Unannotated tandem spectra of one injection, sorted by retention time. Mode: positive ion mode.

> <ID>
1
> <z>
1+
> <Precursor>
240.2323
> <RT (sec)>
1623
83.0818 | 30
86.0738 | 152
100.1216 | 999
114.0815 | 33
141.1400 | 233
152.1984 | 23
154.1599 | 174
164.1746 | 219
168.2111 | 78
169.2028 | 42
180.1937 | 368
181.1712 | 798
182.2085 | 125
194.1680 | 65
198.2302 | 77
206.2049 | 26
222.1949 | 72
223.1149 | 113
$$$$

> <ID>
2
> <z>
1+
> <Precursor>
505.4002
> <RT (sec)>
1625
253.0559 | 45
428.2590 | 21
431.2417 | 21
445.2393 | 59
447.2325 | 35
461.4368 | 22
463.4983 | 20
464.2235 | 22
487.3724 | 220
488.2893 | 999
496.9033 | 232
497.6815 | 37
$$$$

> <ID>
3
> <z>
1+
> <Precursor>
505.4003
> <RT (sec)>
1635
252.9783 | 521
268.9287 | 124
323.2462 | 117
420.1795 | 116
421.1013 | 178
429.4686 | 156
443.2695 | 139
445.1891 | 687
446.2742 | 205
447.1861 | 314
459.3616 | 141
461.2693 | 130
470.3408 | 154
486.8098 | 157
487.5456 | 999
488.3394 | 513
496.8311 | 960
497.5675 | 487
$$$$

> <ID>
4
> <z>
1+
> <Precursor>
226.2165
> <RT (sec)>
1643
58.0061 | 21
69.0939 | 23
140.1200 | 115
143.1713 | 22
152.0620 | 21
166.1244 | 999
180.2000 | 43
208.1504 | 208
209.2467 | 69
$$$$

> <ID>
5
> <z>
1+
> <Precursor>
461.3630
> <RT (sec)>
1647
83.0893 | 77
85.0767 | 369
99.0916 | 419
113.1496 | 64
141.0613 | 738
148.9872 | 94
155.0901 | 572
167.0784 | 32
289.0579 | 999
303.0924 | 802
307.1955 | 406
321.2313 | 273
401.1628 | 63
403.1672 | 74
443.4120 | 82
444.1865 | 32
452.9311 | 33
461.3643 | 244
$$$$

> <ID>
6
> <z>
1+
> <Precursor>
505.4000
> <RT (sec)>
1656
251.1763 | 31
253.0766 | 53
269.1488 | 30
387.3386 | 25
417.1231 | 50
420.2130 | 37
428.4420 | 35
429.3041 | 44
445.1532 | 120
446.3070 | 47
447.2848 | 103
461.8223 | 25
470.3409 | 34
487.3414 | 272
488.4024 | 164
489.2590 | 55
497.2031 | 486
505.3947 | 999
$$$$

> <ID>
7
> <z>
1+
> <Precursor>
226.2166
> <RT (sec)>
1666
58.0688 | 31
86.1110 | 867
123.1465 | 209
140.1156 | 64
141.1608 | 481
150.1384 | 241
165.2164 | 28
166.1082 | 999
168.1765 | 461
169.2149 | 72
170.0015 | 22
184.2266 | 93
184.9395 | 20
209.2356 | 141
$$$$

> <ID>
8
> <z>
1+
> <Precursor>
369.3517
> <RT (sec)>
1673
135.0891 | 350
147.1178 | 297
149.1184 | 241
161.1371 | 437
175.1405 | 278
189.1735 | 305
203.1680 | 357
215.1802 | 213
219.2346 | 214
229.1530 | 203
233.2211 | 454
243.2135 | 647
247.2426 | 171
257.2203 | 359
259.2146 | 344
273.2362 | 244
287.2335 | 414
369.3467 | 999
$$$$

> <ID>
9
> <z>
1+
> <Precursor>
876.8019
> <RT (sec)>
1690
95.0855 | 20
97.1006 | 14
311.2946 | 21
571.9040 | 11
582.5508 | 174
583.5549 | 429
584.5611 | 193
585.5720 | 129
586.5743 | 50
604.5325 | 144
605.5372 | 326
606.5416 | 136
607.5527 | 98
608.5508 | 23
667.4761 | 11
717.8298 | 10
872.1862 | 10
876.7968 | 999
$$$$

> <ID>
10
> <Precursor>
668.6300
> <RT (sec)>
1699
217.1923 | 29
283.2732 | 103
295.1897 | 20
369.3713 | 403
370.3746 | 999
371.3586 | 695
503.8531 | 24
591.5093 | 27
608.3987 | 43
609.3205 | 23
610.3807 | 37
650.6097 | 174
651.5211 | 202
652.1644 | 29
653.1223 | 20
659.9500 | 143
$$$$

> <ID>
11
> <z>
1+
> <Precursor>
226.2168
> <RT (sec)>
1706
72.0951 | 96
86.1172 | 960
100.1199 | 956
123.1250 | 252
126.1051 | 50
127.1656 | 39
138.1420 | 29
141.1412 | 507
150.0799 | 221
151.1571 | 31
155.1560 | 72
166.1109 | 999
167.1870 | 845
168.1479 | 347
169.1918 | 171
184.1526 | 116
208.1465 | 234
209.2443 | 84
$$$$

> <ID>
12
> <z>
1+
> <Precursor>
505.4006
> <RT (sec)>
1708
154.9518 | 43
317.3556 | 55
355.1972 | 53
411.3372 | 45
417.1362 | 89
420.0818 | 67
421.1859 | 79
431.4916 | 45
443.1960 | 50
445.2617 | 280
447.3755 | 298
460.2519 | 39
461.2892 | 121
487.3463 | 372
488.3131 | 352
496.8349 | 454
497.4860 | 77
505.3947 | 999
$$$$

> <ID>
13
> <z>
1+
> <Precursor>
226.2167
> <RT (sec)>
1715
84.0336 | 22
86.1188 | 978
127.1611 | 44
128.1081 | 33
140.1367 | 59
150.1735 | 242
152.1683 | 36
165.1673 | 52
166.1316 | 999
167.1639 | 891
169.0927 | 108
170.2134 | 20
180.2295 | 52
184.1745 | 111
209.2497 | 123
$$$$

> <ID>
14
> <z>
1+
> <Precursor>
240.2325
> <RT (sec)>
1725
72.0599 | 10
100.1366 | 241
124.0925 | 8
140.1343 | 17
155.1663 | 25
169.1479 | 17
179.1310 | 12
180.1134 | 154
181.1965 | 319
182.1973 | 54
183.1844 | 19
194.1414 | 12
198.2030 | 15
222.2788 | 40
223.2607 | 70
240.2339 | 999
$$$$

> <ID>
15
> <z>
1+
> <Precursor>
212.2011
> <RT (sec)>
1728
72.1017 | 988
87.0714 | 28
98.0851 | 39
109.1213 | 49
124.1450 | 75
127.1159 | 156
128.1319 | 60
137.0971 | 21
141.1463 | 999
151.1407 | 26
152.1595 | 819
153.1720 | 506
169.1728 | 135
170.2146 | 164
183.2359 | 25
194.1805 | 383
195.1934 | 210
$$$$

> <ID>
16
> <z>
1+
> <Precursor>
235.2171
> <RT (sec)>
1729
118.1516 | 372
123.0663 | 40
135.0957 | 35
150.1891 | 85
159.1984 | 36
164.1890 | 43
175.0729 | 999
176.1994 | 35
177.1818 | 121
178.1345 | 39
179.1124 | 108
189.1167 | 67
193.2131 | 62
207.1812 | 103
217.1396 | 702
$$$$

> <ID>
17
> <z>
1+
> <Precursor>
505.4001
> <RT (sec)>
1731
339.2632 | 91
355.1111 | 81
355.9339 | 95
375.3580 | 108
379.2471 | 80
387.4020 | 175
392.2787 | 88
420.1552 | 117
421.1754 | 131
431.1259 | 139
445.2439 | 503
446.1881 | 195
447.3145 | 434
448.3102 | 103
477.5113 | 89
487.3487 | 999
488.4389 | 722
496.9131 | 951
$$$$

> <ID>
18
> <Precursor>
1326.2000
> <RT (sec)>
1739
775.7986 | 208
841.7808 | 402
1158.1329 | 250
1159.3336 | 273
1182.5719 | 487
1241.3488 | 999
1241.9865 | 210
1266.1375 | 298
1267.6831 | 325
1273.3832 | 285
1280.0563 | 266
1288.1467 | 247
1290.3575 | 390
1296.3080 | 913
1297.2988 | 213
1307.3107 | 510
1308.1696 | 327
1309.1401 | 453
$$$$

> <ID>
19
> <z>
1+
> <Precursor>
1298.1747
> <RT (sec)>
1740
153.8086 | 799
189.9016 | 771
227.7598 | 667
240.0598 | 819
326.0154 | 820
451.6851 | 999
467.7748 | 755
570.5125 | 794
577.6913 | 774
605.0308 | 826
845.1218 | 683
1189.3063 | 951
1247.7350 | 744
$$$$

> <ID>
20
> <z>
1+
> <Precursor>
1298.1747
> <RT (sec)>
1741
464.4893 | 91
673.7960 | 288
758.6793 | 111
1053.6372 | 105
1063.8265 | 171
1113.0648 | 93
1185.0061 | 100
1193.3118 | 122
1212.8820 | 154
1239.9509 | 126
1247.5342 | 120
1248.8875 | 157
1265.4646 | 93
1267.1920 | 385
1279.0690 | 999
1280.1056 | 449
1281.1938 | 346
1282.0276 | 120
$$$$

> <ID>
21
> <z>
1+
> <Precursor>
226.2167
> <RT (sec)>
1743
86.0957 | 999
141.1516 | 749
142.1547 | 28
150.0804 | 172
152.1428 | 25
154.1638 | 66
165.0852 | 25
166.1247 | 857
167.1839 | 890
169.1545 | 106
176.0966 | 23
180.1881 | 40
184.1682 | 117
185.0995 | 47
193.1356 | 25
207.1015 | 25
208.1424 | 175
209.1671 | 69
$$$$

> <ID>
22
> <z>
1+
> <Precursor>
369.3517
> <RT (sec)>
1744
135.0953 | 383
147.1261 | 327
149.1275 | 247
161.1207 | 496
175.1534 | 301
189.1458 | 337
203.1821 | 412
205.2015 | 190
215.1577 | 246
219.1917 | 190
229.1614 | 215
233.2140 | 478
243.1807 | 696
257.2161 | 390
259.2138 | 420
273.2423 | 331
287.2787 | 461
369.3490 | 999
$$$$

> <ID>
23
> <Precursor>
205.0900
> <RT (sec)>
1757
119.0910 | 39
121.1533 | 58
123.9427 | 66
134.0963 | 44
135.1765 | 62
143.1809 | 127
144.0115 | 72
145.1141 | 255
147.9251 | 70
149.1380 | 999
158.9731 | 63
161.0823 | 69
163.1760 | 90
164.0785 | 540
177.1969 | 146
187.0841 | 315
188.1126 | 118
197.2017 | 106
$$$$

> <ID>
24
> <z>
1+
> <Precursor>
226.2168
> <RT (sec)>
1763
86.0810 | 732
100.1375 | 913
122.1240 | 31
140.1148 | 117
141.1148 | 442
142.1494 | 20
143.1572 | 34
150.1143 | 199
155.1361 | 32
166.0811 | 999
167.1584 | 760
168.1638 | 363
169.2111 | 92
180.1402 | 65
185.1498 | 35
208.2373 | 169
209.1558 | 164
$$$$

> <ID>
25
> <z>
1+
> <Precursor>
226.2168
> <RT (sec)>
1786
86.1183 | 684
123.1347 | 157
141.1813 | 437
150.1047 | 206
155.1984 | 44
164.8453 | 33
166.0788 | 999
167.1890 | 642
168.2177 | 292
169.1699 | 89
180.1926 | 48
184.2152 | 68
185.0436 | 55
209.1989 | 99
$$$$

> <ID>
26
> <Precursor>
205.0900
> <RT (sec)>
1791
95.1330 | 76
98.1219 | 20
145.1137 | 137
147.1173 | 136
149.0118 | 999
159.0938 | 25
163.0876 | 140
164.0482 | 441
187.1991 | 389
194.1406 | 20
$$$$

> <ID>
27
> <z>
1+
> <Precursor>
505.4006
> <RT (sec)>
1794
341.3402 | 72
345.2254 | 56
355.1780 | 67
387.2684 | 50
411.3312 | 80
417.2664 | 62
421.1953 | 88
431.2401 | 55
443.4217 | 71
445.1760 | 301
445.9711 | 137
447.2585 | 242
460.3796 | 52
464.1915 | 75
487.4048 | 420
488.2850 | 277
497.0785 | 999
499.7260 | 100
$$$$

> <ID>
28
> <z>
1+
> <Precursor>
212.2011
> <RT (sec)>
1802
58.0831 | 52
72.0823 | 577
85.0938 | 52
86.1018 | 999
100.0921 | 535
109.1260 | 36
122.1256 | 41
123.0579 | 160
127.1147 | 90
136.1489 | 44
142.1183 | 31
153.1903 | 290
166.1265 | 55
169.1825 | 49
170.2049 | 82
193.1715 | 34
194.1453 | 120
195.1550 | 149
$$$$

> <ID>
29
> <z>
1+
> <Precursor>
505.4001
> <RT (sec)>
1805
387.0806 | 146
405.3687 | 116
418.6647 | 179
419.7938 | 158
421.0949 | 408
428.1585 | 169
437.0846 | 141
445.1553 | 484
446.1573 | 201
447.2059 | 646
460.5009 | 144
461.2534 | 215
464.4455 | 164
469.3988 | 124
487.3755 | 918
488.3213 | 250
496.8751 | 999
497.5279 | 426
$$$$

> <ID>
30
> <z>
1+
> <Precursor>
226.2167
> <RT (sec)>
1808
123.1359 | 49
126.1592 | 12
141.1781 | 191
147.1416 | 9
150.1306 | 82
155.1880 | 17
166.1229 | 390
167.1828 | 280
168.2061 | 99
180.1622 | 14
184.1982 | 42
185.1151 | 17
208.1574 | 49
209.2270 | 40
226.2177 | 999
$$$$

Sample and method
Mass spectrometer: LTQ Velos ETD
Sample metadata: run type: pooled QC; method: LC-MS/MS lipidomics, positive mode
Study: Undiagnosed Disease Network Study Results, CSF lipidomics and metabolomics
